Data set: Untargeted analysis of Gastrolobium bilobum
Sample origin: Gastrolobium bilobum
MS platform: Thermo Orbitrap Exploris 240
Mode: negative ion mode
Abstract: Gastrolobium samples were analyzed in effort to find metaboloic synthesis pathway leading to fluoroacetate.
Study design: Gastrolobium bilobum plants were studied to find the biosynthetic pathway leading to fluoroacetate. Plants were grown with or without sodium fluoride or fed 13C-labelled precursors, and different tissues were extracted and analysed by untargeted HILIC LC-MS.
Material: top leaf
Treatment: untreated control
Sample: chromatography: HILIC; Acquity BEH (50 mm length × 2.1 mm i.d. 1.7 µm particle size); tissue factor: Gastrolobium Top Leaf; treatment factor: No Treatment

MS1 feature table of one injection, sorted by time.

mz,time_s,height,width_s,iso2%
195.0662,12,9.7e4,1,-
382.1847,12,8.9e4,1,-
320.1460,12,8.3e4,1,-
439.1534,12,5.7e4,1,-
376.2329,12,5.3e4,1,-
522.2755,13,7.0e5,1,-
337.2055,13,3.1e5,1,-
279.0946,13,2.7e5,1,-
98.0247,13,2.6e5,1,-
249.1496,13,2.1e5,1,-
227.1289,13,2.1e5,1,-
351.2197,13,1.5e5,1,-
495.2566,13,1.4e5,1,-
239.0561,13,1.1e5,1,-
330.0918,13,7.7e4,1,-
282.2076,13,7.0e4,1,-
458.2720,13,6.7e4,1,-
527.2676,13,6.7e4,1,-
216.0989,13,2.4e5,1,-
51.0315,13,1.3e5,1,-
207.0775,13,9.2e4,1,-
393.1966,13,9.2e4,1,-
497.2534,13,6.0e4,1,-
270.0732,13,5.7e4,1,-
573.2730,13,5.4e4,1,-
173.0091,13,6.3e5,1,-
235.9968,13,5.0e5,1,-
279.1636,13,4.8e5,1,-
200.0201,13,4.7e5,1,-
117.0193,13,3.7e5,1,-
259.0031,13,3.4e5,1,-
57.9757,13,2.4e5,1,-
299.1865,13,2.3e5,1,-
237.9938,13,1.9e5,1,-
364.0103,13,1.6e5,1,-
155.8741,13,1.5e5,1,-
323.1894,13,1.5e5,1,-
134.8946,13,1.3e5,4,-
115.0037,13,6.2e4,1,-
309.1741,13,4.5e5,1,-
313.2022,13,4.2e5,1,-
466.1744,13,2.5e5,1,-
158.9250,13,1.7e5,1,-
254.1762,13,1.5e5,2,-
395.2466,13,1.4e5,1,-
332.0220,13,1.4e5,1,-
285.2070,13,1.2e5,2,-
72.9931,13,1.1e5,1,-
157.8719,13,8.0e4,1,-
350.1256,13,6.1e4,1,-
312.1720,13,6.0e4,2,-
225.0170,13,2.3e5,1,-
381.2317,13,1.6e5,1,-
213.1132,13,1.2e5,1,-
449.3232,13,1.2e5,1,-
259.1914,13,5.8e4,1,-
347.2440,13,5.3e4,1,-
472.2487,13,3.5e5,1,-
271.1915,13,2.2e5,1,-
455.2585,13,1.4e5,1,-
409.2528,13,1.2e5,1,-
420.2357,13,1.1e5,1,-
367.2165,13,9.1e4,1,-
215.1653,13,8.1e4,1,-
165.0226,13,7.2e4,1,-
445.2297,13,5.4e4,1,-
205.0719,13,5.4e4,1,-
329.2335,13,3.2e5,1,-
211.0612,13,1.9e5,1,-
378.0468,13,1.8e5,1,-
313.0355,13,1.7e5,1,-
308.1212,13,1.4e5,1,-
207.9186,13,1.4e5,2,-
390.2137,13,8.0e4,1,-
151.0400,13,7.4e4,1,-
219.9500,13,7.1e4,1,-
182.0095,13,6.7e4,1,-
403.0628,13,5.9e4,1,-
285.1707,13,5.7e4,1,-
316.0423,14,1.8e5,1,-
267.1603,14,1.6e5,1,-
199.0976,14,1.4e5,1,-
270.2075,14,1.1e5,1,-
392.2293,14,8.2e4,1,-
124.9840,14,8.1e4,1,-
161.0245,14,7.5e4,1,-
439.2739,14,7.1e4,1,-
373.0525,14,6.5e4,1,-
153.8686,14,6.4e4,3,-
254.1399,14,5.4e4,1,-
169.0142,14,5.3e4,1,-
146.9660,14,5.4e5,2,-
257.1759,14,3.2e5,1,-
115.0149,14,1.8e5,1,-
353.2005,14,1.8e5,1,-
271.2280,14,1.6e5,1,-
141.0921,14,1.2e5,1,-
201.1496,14,1.1e5,1,-
404.1928,14,9.3e4,1,-
159.0663,14,8.0e4,1,-
406.2084,14,5.3e4,1,-
211.0976,14,5.7e5,1,-
349.2094,14,2.6e5,1,-
366.1994,14,2.6e5,1,-
306.1195,14,2.1e5,1,-
380.0625,14,1.1e5,1,-
362.1720,14,8.4e4,1,-
425.2580,14,7.5e4,1,-
257.1031,14,7.0e4,1,-
136.8918,14,6.0e4,1,-
243.8995,14,5.4e4,1,-
253.1446,14,2.2e5,1,-
256.1555,14,2.1e5,1,-
171.1026,14,1.8e5,1,-
297.1346,14,1.7e5,1,-
287.2228,14,1.1e5,1,-
167.8367,14,8.2e4,2,-
281.1160,14,6.7e4,1,-
285.0405,14,5.9e4,1,-
326.0830,14,5.6e4,1,-
474.2348,14,5.3e4,1,-
221.0819,14,5.3e5,1,-
417.1770,14,2.1e5,0,-
345.1190,14,8.7e4,1,-
261.0254,14,6.3e4,1,-
359.0985,14,1.9e5,1,-
395.0985,14,1.7e5,1,-
251.1270,14,1.1e5,0,-
427.1611,14,1.1e5,1,-
301.9371,14,8.9e4,1,-
54.7540,14,8.3e4,1,-
397.2264,14,8.0e4,1,-
175.0247,14,6.6e4,1,-
361.1506,14,6.2e4,1,-
272.9344,14,4.7e5,1,-
383.0024,14,4.3e5,1,-
99.0087,14,3.0e5,1,-
111.0087,14,2.2e5,1,-
318.9395,14,2.0e5,1,-
85.0295,14,1.6e5,1,-
231.9920,14,1.5e5,1,-
277.1447,14,1.5e5,1,-
403.1612,14,1.4e5,1,-
305.1716,14,1.4e5,1,-
384.9993,14,1.3e5,1,-
393.0311,14,1.3e5,1,-
147.0299,14,1.1e5,1,-
342.1012,14,1.0e5,1,-
291.9085,14,1.0e5,1,-
371.0987,14,8.9e4,1,-
388.1069,14,8.6e4,1,-
451.1614,14,8.4e4,1,-
359.9430,14,7.7e4,1,-
319.0083,14,7.4e4,1,-
291.0359,14,6.2e4,1,-
386.9955,14,5.8e4,1,-
162.9029,15,4.0e5,1,-
164.8999,15,3.7e5,1,-
336.9195,15,1.8e5,1,-
536.9862,15,1.4e5,1,-
159.1027,15,1.3e5,1,-
240.1606,15,9.1e4,1,-
220.0550,15,8.4e4,1,-
353.2157,15,7.4e4,1,-
333.1192,15,6.7e4,1,-
513.2163,15,3.8e5,1,-
323.1822,15,1.9e5,1,-
272.1866,15,1.8e5,1,-
196.0252,15,7.6e4,1,-
202.0725,15,6.7e4,1,-
389.1456,15,5.4e4,1,-
227.0926,15,4.8e5,1,-
499.2009,15,4.2e5,1,-
345.0828,15,1.8e5,1,-
153.0193,15,1.4e5,1,-
68.0016,15,1.1e5,1,-
227.0588,15,1.0e5,2,-
328.0620,15,8.3e4,1,-
296.1633,15,7.3e4,1,-
503.2498,15,7.0e4,1,-
259.1119,15,6.8e4,1,-
224.8035,15,3.5e5,1,-
485.1850,15,2.9e5,1,-
329.2335,15,2.8e5,1,-
241.1060,15,2.5e5,1,-
330.0414,15,2.2e5,1,-
226.8012,15,2.1e5,1,-
316.7390,15,1.9e5,1,-
273.0434,15,1.9e5,1,-
291.1563,15,1.1e5,1,-
258.0959,15,7.7e4,1,-
243.8993,15,6.1e4,1,-
255.8222,15,6.3e5,1,-
199.8050,15,5.8e5,1,-
257.8192,15,5.4e5,1,-
259.8162,15,2.6e5,1,-
127.1129,15,2.4e5,1,-
201.8021,15,1.3e5,1,-
213.0405,15,1.2e5,1,-
404.1927,15,1.2e5,1,-
410.1618,15,1.1e5,1,-
297.9834,15,1.1e5,1,-
222.8298,15,1.1e5,1,-
286.0514,15,1.0e5,1,-
299.8659,15,9.6e4,1,-
193.8154,15,8.0e4,1,-
224.8268,15,7.5e4,1,-
417.2111,15,6.9e4,1,-
207.8367,15,6.5e4,1,-
213.9638,15,4.8e5,1,-
273.1707,15,2.2e5,1,-
329.1972,15,2.1e5,1,-
406.2085,15,2.1e5,1,-
191.0561,15,1.6e5,1,-
271.0008,15,1.1e5,1,-
226.1449,15,1.1e5,1,-
272.9989,15,1.1e5,1,-
234.1096,15,1.1e5,1,-
205.8396,15,6.7e4,1,-
68.0142,15,5.9e4,4,-
367.1760,15,5.3e4,1,-
251.0157,16,5.9e5,1,-
256.1125,16,4.2e5,1,-
283.1104,16,3.0e5,1,-
362.2287,16,1.4e5,1,-
223.9967,16,1.2e5,1,-
271.0824,16,1.0e5,1,-
285.1344,16,8.2e4,1,-
353.1607,16,7.3e4,1,-
169.0506,16,7.0e4,1,-
431.2283,16,7.0e4,1,-
214.1449,16,3.8e5,1,-
361.2233,16,3.1e5,1,-
361.1143,16,2.6e5,1,-
288.1090,16,2.1e5,1,-
275.1500,16,1.5e5,1,-
177.0403,16,1.1e5,1,-
305.2158,16,8.8e4,1,-
426.1365,16,8.6e4,1,-
271.1551,16,8.3e4,1,-
363.2211,16,7.6e4,1,-
267.1238,16,6.9e4,1,-
273.1345,16,6.4e4,1,-
433.2016,16,6.8e5,1,-
177.0194,16,3.8e5,1,-
281.0733,16,2.9e5,1,-
397.1847,16,2.7e5,1,-
331.0673,16,2.4e5,1,-
429.1219,16,2.3e5,1,-
376.1766,16,1.8e5,1,-
272.0754,16,1.6e5,1,-
125.0972,16,1.4e5,1,-
270.0202,16,1.3e5,1,-
371.1711,16,1.2e5,1,-
327.2177,16,1.2e5,1,-
392.2289,16,9.7e4,1,-
307.1583,16,9.3e4,1,-
211.1086,16,7.6e4,1,-
183.0663,16,6.4e4,4,-
250.0933,16,6.7e5,1,-
318.9048,16,4.6e5,1,-
316.9078,16,3.6e5,1,-
165.0192,16,2.2e5,1,-
163.0250,16,2.0e5,1,-
257.1396,16,1.8e5,1,-
291.2001,16,1.6e5,1,-
143.1077,16,1.6e5,1,-
351.0872,16,1.5e5,1,-
446.1239,16,1.4e5,1,-
304.0124,16,1.2e5,1,-
271.0592,16,9.9e4,1,-
231.1602,16,9.8e4,1,-
213.0769,16,8.2e4,2,-
470.1666,16,7.5e4,1,-
390.2135,16,6.1e4,1,-
257.1029,16,5.6e4,1,-
117.0192,16,5.9e5,0,-
137.0244,16,5.1e5,1,-
438.1769,16,4.6e5,1,-
443.2328,16,3.0e5,1,-
169.0143,16,2.8e5,1,-
199.0975,16,2.1e5,1,-
320.9019,16,2.0e5,1,-
374.1454,16,1.9e5,1,-
72.9931,16,1.9e5,1,-
243.1238,16,1.8e5,1,-
213.1133,16,1.7e5,1,-
261.1344,16,1.6e5,1,-
201.0770,16,1.5e5,1,-
221.0819,16,1.3e5,1,-
229.1082,16,1.1e5,1,-
383.1698,16,1.0e5,1,-
253.1081,16,7.4e4,1,-
111.0088,16,7.4e4,1,-
211.0611,16,7.4e4,1,-
186.1136,16,5.4e5,1,-
159.0663,16,4.7e5,1,-
196.0615,16,3.6e5,1,-
360.0938,16,3.3e5,1,-
211.1339,16,3.1e5,1,-
456.1512,16,3.1e5,0,-
364.0100,16,2.9e5,1,-
303.0874,16,2.2e5,1,-
291.1050,16,2.0e5,1,-
99.0088,16,2.0e5,1,-
301.1341,16,1.9e5,0,-
227.1289,16,1.8e5,2,-
400.2273,16,1.8e5,1,-
246.0256,16,1.4e5,1,-
227.0556,16,1.2e5,4,-
283.0822,16,1.1e5,0,-
199.0611,16,7.2e4,1,-
331.1776,16,6.7e5,1,-
319.1340,16,6.0e5,0,-
294.0470,16,5.9e5,0,-
433.1261,16,5.0e5,1,-
357.1070,16,3.1e5,0,-
269.1312,16,3.0e5,1,-
369.1213,16,2.9e5,1,-
338.1571,16,2.3e5,1,-
145.0870,16,1.5e5,1,-
224.0412,16,1.5e5,1,-
207.0510,17,2.7e5,1,-
359.0894,17,1.0e5,1,-
146.9233,17,5.7e4,3,-
362.8754,17,5.6e4,3,-
315.0964,17,4.4e5,0,-
399.1330,17,4.3e5,1,-
369.0252,17,4.0e5,1,-
205.0354,17,3.9e5,1,-
243.0091,17,3.8e5,1,-
279.0105,17,3.0e5,1,-
254.0155,17,2.7e5,1,-
251.0409,17,2.5e5,1,-
142.9986,17,2.5e5,1,-
278.0680,17,2.1e5,1,-
339.0207,17,1.4e5,1,-
261.0778,17,1.3e5,1,-
185.0278,17,8.6e4,1,-
379.1610,17,8.1e4,1,-
220.0180,17,6.3e4,1,-
375.0213,17,4.2e5,1,-
377.0188,17,3.3e5,1,-
239.9037,17,2.4e5,1,-
441.1123,17,1.9e5,1,-
474.9170,17,1.8e5,1,-
199.0070,17,1.7e5,1,-
195.9060,17,1.6e5,1,-
189.9316,17,1.5e5,2,-
472.9195,17,9.3e4,1,-
379.0164,17,7.1e4,1,-
88.0040,17,6.9e4,3,-
144.9433,17,6.0e4,1,-
132.8679,17,6.7e5,1,-
361.0843,17,5.7e5,1,-
134.8651,17,5.6e5,1,-
243.8991,17,4.6e5,1,-
136.8631,17,2.6e5,1,-
245.8948,17,2.3e5,1,-
168.8871,17,1.9e5,1,-
240.9021,17,1.7e5,1,-
363.0810,17,1.7e5,1,-
155.8742,17,1.4e5,1,-
207.0774,17,9.5e4,0,-
157.8719,17,9.4e4,1,-
159.8868,17,6.9e4,1,-
288.9968,17,6.6e4,1,-
165.0226,17,6.5e4,8,-
377.0702,17,4.1e5,1,-
212.8847,17,3.8e5,1,-
224.9088,17,2.2e5,2,-
265.8773,17,1.1e5,1,-
299.0540,17,1.0e5,1,-
292.8963,17,6.5e4,1,-
122.8945,17,6.2e4,1,-
427.0667,17,5.9e4,1,-
170.8842,17,5.7e4,1,-
213.9166,17,5.6e4,1,-
191.8551,17,5.5e5,2,-
84.9512,17,3.5e5,1,-
115.0035,17,2.8e5,0,-
197.8898,17,2.4e5,2,-
141.8681,17,2.0e5,1,-
347.0386,17,1.8e5,1,-
143.8652,17,1.2e5,2,-
386.8411,17,1.1e5,2,-
366.8571,17,7.4e4,2,-
163.9288,17,6.9e4,2,-
204.0029,17,6.9e4,1,-
210.8673,17,6.9e4,1,-
242.8993,17,5.7e4,1,-
167.9318,17,3.7e5,1,-
185.8657,17,3.4e5,2,-
164.8361,17,2.9e5,1,-
559.3123,17,2.3e5,1,-
576.3028,17,1.4e5,1,-
169.9288,17,1.3e5,1,-
145.9498,17,1.1e5,1,-
159.8787,17,6.8e4,2,-
256.9705,17,6.1e4,1,-
